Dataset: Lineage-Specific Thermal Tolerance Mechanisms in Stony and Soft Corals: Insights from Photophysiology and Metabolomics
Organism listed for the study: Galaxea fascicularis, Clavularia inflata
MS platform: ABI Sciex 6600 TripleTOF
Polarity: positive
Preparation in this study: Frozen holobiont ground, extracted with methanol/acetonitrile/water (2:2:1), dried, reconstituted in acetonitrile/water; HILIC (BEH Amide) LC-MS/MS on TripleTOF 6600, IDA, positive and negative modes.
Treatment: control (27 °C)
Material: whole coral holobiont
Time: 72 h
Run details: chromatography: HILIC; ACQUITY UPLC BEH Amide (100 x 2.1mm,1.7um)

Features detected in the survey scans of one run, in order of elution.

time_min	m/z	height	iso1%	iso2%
2.05	805.332	1.3e6	-	-
2.05	584.378	1.3e6	-	-
2.06	534.400	7.4e6	30	-
2.06	833.597	2.9e6	-	-
2.06	520.333	1.6e6	-	-
2.07	160.097	1.9e6	-	-
2.07	199.098	1.6e6	-	-
2.07	502.203	1.2e6	-	-
2.07	337.103	1.1e6	-	-
2.08	842.589	1.2e7	56	-
2.08	542.367	6.1e6	28	-
2.08	520.385	3.2e6	-	-
2.08	361.151	2.3e6	-	-
2.08	351.217	1.8e6	-	-
2.08	123.067	1.7e6	-	-
2.08	892.630	1.6e6	60	-
2.08	772.646	1.6e6	-	-
2.08	140.093	1.4e6	-	-
2.08	444.197	1.4e6	-	-
2.08	257.190	1.2e6	-	-
2.08	811.323	1.1e6	-	-
2.09	947.556	1.6e6	-	-
2.09	762.655	1.4e6	-	-
2.11	786.660	2.0e6	72	-
2.11	925.576	1.2e6	90	-
2.12	948.567	4.2e6	51	-
2.12	345.206	4.0e6	-	-
2.12	784.647	1.8e6	55	-
2.12	597.241	1.8e6	-	-
2.12	289.139	1.5e6	-	-
2.12	166.097	1.4e6	-	-
2.12	609.452	1.2e6	-	-
2.13	874.611	5.4e6	30	-
2.13	972.569	3.8e6	-	-
2.13	347.221	3.1e6	21	-
2.13	757.617	2.9e6	-	-
2.13	946.552	2.4e6	-	-
2.13	137.107	1.8e6	-	-
2.13	547.253	1.8e6	-	-
2.14	708.534	2.3e6	-	-
2.14	850.593	1.3e6	-	-
2.14	899.561	1.2e6	-	-
2.15	733.617	9.6e6	-	-
2.15	974.583	4.8e6	-	-
2.15	806.631	2.5e6	65	-
2.15	472.317	1.5e6	-	-
2.15	861.603	1.4e6	-	-
2.15	847.589	1.1e6	-	-
2.16	684.396	2.1e6	38	-
2.16	81.045	1.8e6	-	-
2.16	979.538	1.3e6	-	-
2.16	164.082	1.3e6	-	-
2.16	466.329	1.1e6	-	-
2.16	112.051	1.1e6	-	-
2.17	224.165	1.0e7	15	-
2.17	448.342	5.0e6	31	-
2.17	778.596	4.8e6	58	-
2.17	814.589	4.6e6	57	-
2.17	780.614	3.7e6	56	-
2.17	747.633	2.9e6	40	-
2.17	973.572	2.4e6	-	-
2.17	950.581	1.9e6	-	-
2.17	257.081	1.4e6	-	-
2.17	629.355	1.3e6	-	-
2.17	635.467	1.3e6	-	-
2.17	161.107	1.2e6	-	-
2.17	253.145	1.2e6	-	-
2.17	151.098	1.2e6	-	-
2.18	718.597	1.1e7	47	-
2.18	230.102	1.0e7	-	-
2.18	774.569	3.0e6	61	-
2.18	155.082	2.9e6	-	-
2.18	394.136	1.5e6	-	-
2.18	215.104	1.4e6	-	-
2.18	206.154	1.3e6	-	-
2.18	564.359	1.2e6	-	-
2.18	910.641	1.2e6	-	-
2.19	776.582	8.3e6	57	-
2.19	359.266	5.6e6	-	-
2.19	407.374	4.3e6	-	-
2.19	860.600	2.7e6	-	-
2.19	130.159	2.7e6	-	-
2.19	363.217	2.3e6	-	-
2.19	846.582	1.7e6	-	-
2.19	513.307	1.6e6	-	-
2.19	133.076	1.4e6	-	-
2.21	174.022	7.4e6	-	-
2.21	629.225	5.6e6	52	-
2.21	752.584	4.5e6	58	-
2.21	518.493	3.1e6	-	-
2.21	664.518	2.7e6	-	-
2.21	198.124	2.4e6	-	-
2.21	868.678	1.9e6	69	-
2.21	682.530	1.6e6	-	-
2.21	78.287	1.5e6	-	-
2.21	841.652	1.4e6	-	-
2.21	741.586	1.2e6	-	-
2.21	152.082	1.2e6	-	-
2.21	953.522	1.2e6	-	-
2.21	75.055	1.1e6	-	-
